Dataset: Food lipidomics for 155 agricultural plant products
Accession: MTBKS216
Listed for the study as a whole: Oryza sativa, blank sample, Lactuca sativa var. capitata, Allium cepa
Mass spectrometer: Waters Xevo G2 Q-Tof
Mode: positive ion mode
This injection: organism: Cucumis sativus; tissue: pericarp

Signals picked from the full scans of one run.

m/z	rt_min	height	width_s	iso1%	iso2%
690.481	9.75	4.6e2	1	-	-
690.511	9.75	1.1e3	2	-	-
1091.930	9.75	4.2e2	2	-	-
536.441	9.76	9.0e2	1	40	-
695.461	9.76	6.0e2	3	-	-
139.124	9.76	6.0e2	9	-	-
747.619	9.76	4.6e2	3	-	-
1023.874	9.76	4.5e2	4	-	-
711.467	9.76	4.0e2	3	-	-
713.493	9.76	5.7e2	2	-	-
895.557	9.76	4.2e2	3	-	-
693.450	9.77	7.7e2	5	-	-
1049.904	9.77	5.6e2	2	-	-
427.387	9.77	4.8e2	2	-	-
170.131	9.77	1.4e3	4	-	-
129.104	9.77	5.0e2	6	-	-
892.536	9.77	3.7e2	3	-	-
125.109	9.78	1.0e3	2	-	-
1046.890	9.78	5.3e2	1	-	-
450.367	9.78	5.3e2	3	-	-
1064.914	9.78	4.1e2	5	-	-
279.154	9.78	4.0e2	2	-	-
691.515	9.78	4.0e2	1	-	-
688.492	9.79	1.3e3	6	-	-
908.821	9.79	5.3e2	3	-	-
137.107	9.79	4.7e2	3	-	-
158.155	9.79	4.4e2	6	-	-
780.564	9.79	3.6e2	11	-	-
536.431	9.79	4.9e2	2	-	-
142.122	9.79	4.3e2	2	-	-
171.143	9.79	4.3e2	3	-	-
1023.889	9.79	6.2e2	5	-	-
984.880	9.79	5.7e2	1	-	-
1024.909	9.80	6.1e2	3	-	-
1111.750	9.80	3.6e2	3	-	-
982.894	9.81	1.4e3	3	71	-
167.036	9.81	6.0e2	10	-	-
199.167	9.81	5.5e2	3	-	-
894.535	9.81	3.8e2	2	-	-
695.471	9.81	1.1e3	1	-	-
893.545	9.82	4.8e2	6	88	-
906.861	9.82	3.7e2	3	-	-
1022.864	9.82	7.9e2	3	-	-
301.222	9.82	4.7e2	4	-	-
673.473	9.82	3.6e2	2	-	-
147.932	9.83	1.0e3	7	-	-
688.494	9.83	1.4e3	3	35	-
536.440	9.83	5.7e2	9	-	-
392.288	9.84	5.3e2	4	-	-
301.211	9.84	4.0e2	4	-	-
1063.926	9.84	7.0e2	2	-	-
155.119	9.84	5.4e2	7	-	-
1046.881	9.84	4.2e2	2	-	-
717.435	9.84	3.8e2	4	-	-
237.120	9.84	3.5e2	2	-	-
871.579	9.85	1.1e3	10	-	-
1022.878	9.85	9.0e2	2	-	-
1061.899	9.85	8.4e2	2	-	-
111.092	9.85	6.3e2	5	-	-
1023.912	9.85	3.7e2	1	-	-
279.159	9.85	4.7e2	1	-	-
371.303	9.85	4.4e2	1	-	-
450.344	9.86	4.3e2	3	-	-
149.932	9.86	1.1e3	20	-	-
139.123	9.86	6.4e2	2	-	-
171.150	9.86	5.7e2	5	-	-
712.495	9.86	1.1e3	3	-	-
147.935	9.86	7.3e2	2	-	-
756.559	9.86	5.4e2	3	-	-
114.094	9.86	5.2e2	3	-	-
697.481	9.87	3.8e2	3	-	-
713.968	9.87	3.7e2	3	-	-
397.386	9.87	4.5e2	3	-	-
715.459	9.87	3.8e2	3	-	-
1048.919	9.87	3.4e2	2	-	-
151.122	9.88	8.3e2	4	-	-
713.494	9.88	7.0e2	4	-	-
717.444	9.88	4.3e2	1	-	-
872.564	9.88	7.2e2	2	-	-
183.155	9.88	4.8e2	2	-	-
427.381	9.89	5.7e2	4	-	-
714.472	9.89	5.3e2	3	-	-
171.154	9.89	5.1e2	2	-	-
710.488	9.89	4.7e2	4	-	-
714.503	9.89	9.1e2	6	-	-
695.469	9.89	4.7e2	2	-	-
158.151	9.89	4.0e2	3	-	-
693.444	9.90	4.4e2	2	-	-
199.176	9.90	3.9e2	2	-	-
715.527	9.90	3.6e2	2	-	-
209.080	9.90	3.6e2	4	-	-
279.155	9.90	4.2e2	2	-	-
894.540	9.91	7.1e2	2	-	-
392.294	9.91	4.9e2	2	-	-
690.508	9.92	1.2e3	12	-	-
695.450	9.92	5.4e2	2	-	-
712.485	9.92	1.1e3	4	33	-
1021.885	9.92	5.2e2	2	-	-
893.541	9.92	4.7e2	3	-	-
155.115	9.93	5.6e2	4	-	-
